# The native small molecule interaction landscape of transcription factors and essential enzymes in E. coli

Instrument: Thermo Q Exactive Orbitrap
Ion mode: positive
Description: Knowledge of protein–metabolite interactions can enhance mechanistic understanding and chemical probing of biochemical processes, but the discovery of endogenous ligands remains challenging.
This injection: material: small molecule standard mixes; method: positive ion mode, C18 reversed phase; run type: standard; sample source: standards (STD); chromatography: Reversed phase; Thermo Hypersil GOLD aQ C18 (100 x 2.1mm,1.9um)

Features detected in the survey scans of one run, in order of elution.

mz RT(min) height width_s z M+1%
480.715 0.17 2.8e4 5 - -
323.923 0.17 2.8e4 8 - -
416.816 0.17 2.7e4 14 - -
512.749 0.17 2.7e4 9 - -
241.909 0.17 2.7e4 6 - -
202.912 0.17 2.5e4 21 - -
320.809 0.17 2.5e4 7 - -
273.855 0.17 2.5e4 20 - -
202.580 0.17 2.1e4 6 - -
244.867 0.19 2.3e5 9 - -
201.865 0.19 2.1e5 13 - -
206.917 0.19 2.0e5 14 - -
172.862 0.19 2.0e5 9 - -
196.933 0.19 2.0e5 21 - -
162.878 0.19 1.7e5 8 - -
162.969 0.19 1.6e5 20 - -
202.873 0.19 1.6e5 14 1 23
308.936 0.19 1.4e5 20 - -
295.928 0.19 1.3e5 19 - -
418.811 0.19 1.2e5 18 - -
222.932 0.19 1.2e5 20 - -
206.888 0.19 1.2e5 12 - -
316.797 0.19 1.2e5 10 - -
245.865 0.19 1.1e5 9 - -
266.938 0.19 1.1e5 21 - -
219.876 0.19 1.1e5 19 - -
379.834 0.19 1.0e5 17 - -
195.875 0.19 9.8e4 16 - -
379.805 0.19 9.5e4 12 - -
177.865 0.19 9.3e4 12 - -
377.806 0.19 9.2e4 12 - -
268.869 0.19 9.0e4 12 - -
223.931 0.19 8.5e4 23 - -
235.871 0.19 8.4e4 19 - -
250.894 0.19 8.1e4 12 - -
256.906 0.19 8.1e4 23 - -
330.793 0.19 8.1e4 12 - -
256.960 0.19 7.9e4 18 - -
464.723 0.19 7.7e4 10 - -
240.909 0.19 7.6e4 13 - -
496.712 0.19 7.4e4 10 - -
198.854 0.19 7.3e4 22 - -
347.816 0.19 7.1e4 12 - -
284.930 0.19 6.7e4 19 - -
222.899 0.19 6.4e4 12 - -
272.917 0.19 6.1e4 23 - -
188.877 0.19 6.1e4 8 - -
256.841 0.19 6.1e4 15 - -
230.868 0.19 5.8e4 16 - -
398.806 0.19 5.7e4 14 - -
322.880 0.19 5.7e4 7 - -
480.768 0.19 5.5e4 10 - -
408.825 0.19 5.5e4 15 - -
348.803 0.19 5.5e4 14 - -
159.982 0.19 5.4e4 20 - -
450.777 0.19 5.4e4 8 - -
404.793 0.19 5.3e4 12 - -
420.809 0.19 5.2e4 17 - -
290.926 0.19 5.1e4 14 - -
234.883 0.19 5.0e4 14 - -
189.876 0.19 5.0e4 8 - -
399.804 0.19 5.0e4 14 - -
195.896 0.19 4.9e4 12 - -
244.886 0.19 4.9e4 20 - -
194.961 0.19 4.9e4 17 - -
425.865 0.19 4.8e4 18 - -
317.795 0.19 4.7e4 8 - -
365.855 0.19 4.6e4 17 - -
353.806 0.19 4.6e4 12 - -
465.780 0.19 4.5e4 10 - -
384.818 0.19 4.3e4 16 - -
277.891 0.19 4.2e4 13 - -
350.881 0.19 4.1e4 20 - -
198.952 0.19 4.1e4 17 - -
235.881 0.19 4.0e4 9 - -
161.870 0.19 4.0e4 9 - -
189.865 0.19 4.0e4 12 - -
216.874 0.19 3.9e4 17 - -
402.829 0.19 3.9e4 16 - -
291.897 0.19 3.8e4 12 - -
380.803 0.19 3.8e4 8 - -
194.904 0.19 3.5e4 13 - -
449.736 0.19 3.5e4 9 - -
451.776 0.19 3.3e4 9 - -
329.178 0.19 3.3e4 19 - -
302.798 0.19 3.3e4 12 - -
333.839 0.19 3.2e4 9 - -
466.788 0.19 3.1e4 7 - -
267.938 0.19 3.1e4 20 - -
210.972 0.19 3.0e4 18 - -
307.913 0.19 3.0e4 20 - -
541.704 0.19 2.8e4 4 - -
189.005 0.19 2.8e4 17 - -
552.697 0.19 2.8e4 7 - -
383.188 0.19 2.8e4 19 - -
308.837 0.19 2.8e4 5 - -
159.956 0.19 2.7e4 14 - -
348.815 0.19 2.6e4 5 - -
366.814 0.19 2.6e4 15 - -
502.755 0.19 2.6e4 6 - -
257.888 0.19 2.5e4 8 - -
156.867 0.19 2.5e4 4 - -
170.914 0.19 2.5e4 20 - -
231.032 0.19 2.4e4 17 - -
216.890 0.19 2.3e4 17 - -
303.904 0.19 2.3e4 20 - -
207.876 0.20 1.6e5 17 - -
284.894 0.20 1.3e5 23 - -
314.855 0.20 1.2e5 17 - -
220.884 0.20 1.2e5 19 - -
196.920 0.20 1.1e5 21 - -
276.910 0.20 1.1e5 14 - -
203.881 0.20 1.0e5 17 - -
327.863 0.20 1.0e5 21 - -
286.879 0.20 9.9e4 16 - -
326.848 0.20 7.9e4 15 - -
363.827 0.20 6.8e4 13 - -
215.902 0.20 6.1e4 20 - -
249.042 0.20 6.0e4 19 - -
295.921 0.20 6.0e4 20 - -
288.867 0.20 5.6e4 19 - -
276.893 0.20 5.1e4 13 - -
202.964 0.20 5.1e4 19 - -
204.889 0.20 5.0e4 19 - -
354.769 0.20 5.0e4 13 - -
364.835 0.20 4.5e4 8 - -
332.841 0.20 4.5e4 10 - -
240.891 0.20 4.2e4 19 - -
266.974 0.20 4.0e4 20 - -
232.975 0.20 3.9e4 16 - -
234.900 0.20 3.8e4 18 - -
260.898 0.20 3.7e4 20 - -
364.798 0.20 3.6e4 7 - -
198.928 0.20 3.3e4 19 - -
248.915 0.20 3.2e4 16 - -
509.720 0.20 3.2e4 9 - -
386.820 0.20 3.1e4 19 - -
210.948 0.20 3.0e4 18 - -
296.845 0.20 3.0e4 9 - -
355.871 0.20 3.0e4 21 - -
179.946 0.20 2.8e4 14 - -
395.817 0.20 2.8e4 16 - -
491.209 0.20 2.8e4 19 - -
214.874 0.20 2.7e4 15 - -
342.819 0.20 2.6e4 21 - -
174.969 0.20 2.6e4 12 - -
422.841 0.20 2.6e4 18 - -
214.894 0.20 2.5e4 19 - -
188.896 0.20 2.5e4 21 - -
250.858 0.20 2.5e4 4 - -
232.923 0.20 2.4e4 9 - -
156.979 0.20 2.4e4 9 - -
380.829 0.20 2.3e4 8 - -
210.936 0.20 2.3e4 17 - -
249.006 0.20 2.3e4 8 - -
206.995 0.22 1.3e5 20 - -
230.995 0.22 4.7e4 18 - -
270.859 0.22 4.6e4 21 - -
192.976 0.22 4.4e4 21 - -
259.901 0.22 4.1e4 21 - -
266.926 0.22 4.1e4 11 - -
222.459 0.22 3.9e4 12 - -
350.819 0.22 3.5e4 9 - -
188.959 0.22 3.2e4 19 - -
233.011 0.22 3.1e4 19 - -
267.871 0.22 2.8e4 9 - -
250.933 0.22 2.8e4 8 - -
304.901 0.22 2.6e4 19 - -
251.021 0.22 2.6e4 17 - -
247.026 0.22 2.3e4 16 - -
221.884 0.22 2.2e4 13 - -
215.452 0.24 4.1e4 12 - -
310.908 0.24 3.8e4 19 - -
312.889 0.24 2.7e4 13 - -
256.888 0.24 2.5e4 17 - -
214.931 0.26 8.1e4 21 - -
340.897 0.27 1.1e5 23 - -
393.850 0.27 6.8e4 20 - -
316.856 0.27 3.2e4 17 - -
151.097 0.27 2.3e4 10 - -
189.978 0.29 1.1e5 24 - -
234.019 0.29 2.1e4 10 - -
297.243 0.29 1.9e4 10 - -
220.051 0.29 1.8e4 10 - -
178.957 0.31 2.9e4 20 - -
237.960 0.33 4.8e4 21 - -
265.253 0.33 2.5e4 11 - -
161.096 0.33 1.8e4 10 - -
220.975 0.33 1.7e4 8 - -
239.931 0.35 2.2e4 12 - -
213.185 0.35 2.0e4 11 - -
169.046 0.35 1.9e4 7 - -
264.912 0.35 1.9e4 4 - -
189.034 0.35 1.9e4 9 - -
167.107 0.35 1.8e4 10 - -
165.070 0.35 1.8e4 10 - -
194.966 0.35 1.8e4 9 - -
183.081 0.35 1.7e4 8 - -
171.996 0.36 2.1e4 9 - -
179.030 0.36 2.0e4 8 - -
236.991 0.36 1.7e4 10 - -
372.868 0.38 3.4e4 13 - -
362.871 0.38 3.2e4 21 - -
222.975 0.38 2.4e4 11 - -
387.815 0.38 2.1e4 12 - -
345.874 0.38 2.0e4 7 - -
285.279 0.38 1.8e4 7 - -
243.138 0.38 1.7e4 7 - -
234.952 0.40 3.9e4 14 - -
205.012 0.40 3.5e4 13 - -
184.969 0.40 3.4e4 12 - -
322.886 0.40 2.8e4 12 - -
222.000 0.40 1.7e4 8 - -
570.713 0.42 3.6e4 16 - -
342.893 0.42 3.4e4 10 - -
173.079 0.44 2.0e5 5 - -
266.911 0.44 1.9e5 3 - -
230.890 0.44 1.6e5 3 - -
208.955 0.44 1.5e5 3 - -
171.063 0.44 1.0e5 4 - -
236.948 0.44 6.3e4 23 - -
261.131 0.46 1.7e5 5 - -
215.089 0.46 1.0e5 4 - -
245.100 0.46 8.5e4 4 - -
305.157 0.46 7.6e4 5 - -
276.842 0.46 6.9e4 3 - -
259.115 0.46 6.1e4 4 - -
160.181 0.46 5.9e4 5 - -
441.298 0.46 4.7e4 5 - -
336.931 0.47 1.8e5 4 - -
275.993 0.47 1.7e5 4 - -
443.069 0.47 1.5e5 4 - -
189.135 0.47 1.3e5 4 - -
279.000 0.47 8.9e4 5 - -
197.140 0.47 5.5e4 5 - -
190.984 0.49 2.2e5 3 - -
174.969 0.49 2.1e5 4 - -
267.001 0.49 2.1e5 3 - -
595.117 0.49 1.9e5 4 - -
438.047 0.49 1.6e5 4 - -
396.035 0.49 1.4e5 4 - -
411.042 0.49 1.1e5 5 - -
440.062 0.49 9.9e4 4 - -
454.041 0.51 8.9e4 5 - -
271.965 0.52 2.2e5 7 - -
340.871 0.52 1.9e5 11 - -
185.964 0.52 1.8e5 5 - -
238.960 0.52 1.3e5 19 - -
250.928 0.52 1.3e5 4 - -
204.496 0.52 1.3e5 6 - -
185.973 0.52 1.2e5 4 - -
220.144 0.52 1.2e5 4 - -
250.988 0.52 8.9e4 7 - -
462.093 0.52 8.7e4 4 - -
206.970 0.52 8.4e4 11 - -
186.954 0.52 8.2e4 5 - -
318.977 0.52 7.6e4 8 - -
457.992 0.52 7.1e4 4 - -
247.963 0.52 7.1e4 7 - -
259.031 0.52 6.2e4 5 - -
446.037 0.52 5.8e4 4 - -
295.969 0.54 2.3e5 6 - -
305.045 0.54 2.2e5 3 - -
263.971 0.54 2.2e5 6 - -
265.968 0.54 2.2e5 5 - -
164.967 0.54 2.2e5 7 - -
163.043 0.54 2.1e5 9 - -
368.903 0.54 2.1e5 9 1 22
214.970 0.54 2.1e5 9 - -
184.995 0.54 2.1e5 5 - -
291.068 0.54 2.1e5 6 - -
336.877 0.54 2.0e5 11 - -
318.905 0.54 2.0e5 19 - -
227.957 0.54 2.0e5 5 - -
162.951 0.54 1.8e5 9 - -
218.957 0.54 1.7e5 11 - -
253.973 0.54 1.7e5 6 - -
347.982 0.54 1.7e5 5 - -
259.025 0.54 1.6e5 7 - -
168.962 0.54 1.6e5 6 - -
161.944 0.54 1.5e5 6 - -
577.823 0.54 1.4e5 5 - -
428.907 0.54 1.4e5 6 - -
268.960 0.54 1.3e5 7 - -
267.963 0.54 1.3e5 7 - -
267.974 0.54 1.2e5 6 - -
262.128 0.54 1.2e5 4 - -
186.944 0.54 1.2e5 7 - -
182.944 0.54 1.1e5 4 - -
354.958 0.54 1.1e5 6 - -
239.966 0.54 1.0e5 4 - -
332.882 0.54 1.0e5 9 - -
304.888 0.54 9.9e4 7 - -
168.020 0.54 9.7e4 4 - -
415.899 0.54 9.4e4 7 - -
182.977 0.54 9.3e4 12 - -
239.186 0.54 9.0e4 8 - -
350.892 0.54 8.9e4 7 - -
314.986 0.54 8.9e4 4 - -
168.484 0.54 8.9e4 5 - -
176.008 0.54 8.8e4 7 - -
199.004 0.54 8.7e4 7 - -
281.989 0.54 8.0e4 6 - -
279.946 0.54 7.5e4 7 - -
336.974 0.54 7.4e4 7 - -
318.982 0.54 7.4e4 4 - -
339.202 0.54 7.3e4 4 - -
184.940 0.54 7.1e4 9 - -
226.010 0.54 6.7e4 9 - -
323.945 0.55 2.2e5 7 - -
166.134 0.55 2.2e5 7 - -
356.885 0.55 2.1e5 7 - -
190.946 0.55 2.0e5 7 - -
387.903 0.55 2.0e5 9 - -
277.949 0.55 1.9e5 7 - -
263.954 0.55 1.8e5 7 - -
214.950 0.55 1.8e5 12 - -
278.871 0.55 1.7e5 9 - -
311.037 0.55 1.5e5 4 - -
264.585 0.55 1.5e5 9 - -
218.013 0.55 1.4e5 7 - -
233.025 0.55 1.3e5 13 - -
414.890 0.55 1.1e5 6 - -
368.976 0.55 1.1e5 4 - -
194.117 0.55 1.0e5 10 - -
265.953 0.55 9.7e4 7 - -
307.874 0.55 8.6e4 7 - -
176.967 0.55 8.4e4 9 - -
273.950 0.55 8.0e4 7 - -
337.885 0.55 8.0e4 7 - -
400.912 0.55 7.8e4 5 - -
342.906 0.55 7.0e4 6 - -
261.978 0.55 6.4e4 10 - -
203.976 0.55 4.6e4 7 - -
231.170 0.57 1.9e5 18 - -
227.007 0.57 8.6e4 9 - -
152.952 0.57 8.0e4 23 - -
325.934 0.57 7.8e4 7 - -
351.940 0.57 7.3e4 7 - -
241.936 0.57 7.3e4 9 - -
375.883 0.57 6.7e4 7 - -
297.940 0.57 6.6e4 8 - -
278.921 0.57 6.4e4 7 - -
323.869 0.57 6.2e4 11 - -
218.482 0.57 5.9e4 6 - -
312.876 0.57 5.9e4 9 - -
200.943 0.57 5.0e4 8 - -
326.000 0.58 2.1e5 4 - -
355.895 0.58 1.5e5 12 - -
295.873 0.58 1.4e5 9 - -
374.896 0.58 1.3e5 11 - -
163.959 0.58 1.1e5 11 - -
283.923 0.58 1.1e5 18 - -
367.002 0.58 9.6e4 4 - -
273.999 0.58 9.4e4 9 - -
219.465 0.58 9.1e4 9 - -
371.892 0.58 8.8e4 9 - -
389.326 0.58 7.9e4 10 - -
354.888 0.58 7.1e4 12 - -
322.897 0.58 7.0e4 11 - -
235.965 0.58 6.2e4 19 - -
371.228 0.58 5.4e4 7 - -
345.866 0.58 5.1e4 8 - -
157.011 0.60 2.3e5 23 - -
202.001 0.60 2.2e5 5 1 16
321.007 0.60 2.1e5 5 - -
399.010 0.60 1.7e5 4 - -
223.980 0.60 1.6e5 21 - -
432.046 0.60 1.5e5 3 - -
409.978 0.60 1.5e5 4 - -
236.004 0.60 1.4e5 5 - -
200.000 0.60 1.4e5 5 - -
335.012 0.60 1.3e5 4 - -
232.009 0.60 1.2e5 4 - -
322.881 0.60 1.2e5 13 - -
408.026 0.60 1.2e5 4 - -
296.881 0.60 1.1e5 12 - -
250.020 0.60 1.1e5 4 - -
388.031 0.60 1.1e5 5 - -
400.895 0.60 1.1e5 11 - -
330.012 0.60 1.1e5 4 - -
217.155 0.60 1.0e5 10 - -
175.959 0.60 9.7e4 9 - -
212.053 0.60 9.6e4 4 - -
199.144 0.60 9.2e4 10 - -
401.893 0.60 8.6e4 11 - -
462.932 0.60 8.4e4 4 - -
384.046 0.60 8.2e4 4 - -
323.879 0.60 8.1e4 15 - -
288.021 0.60 7.1e4 8 - -
339.007 0.60 7.0e4 4 - -
434.937 0.60 7.0e4 4 - -
197.985 0.60 6.9e4 4 - -
411.900 0.60 6.4e4 5 - -
437.973 0.60 6.3e4 4 - -
190.966 0.60 6.2e4 4 - -
317.002 0.60 5.7e4 8 - -
193.962 0.60 4.8e4 8 - -
271.985 0.60 4.6e4 5 - -
311.889 0.60 4.3e4 16 - -
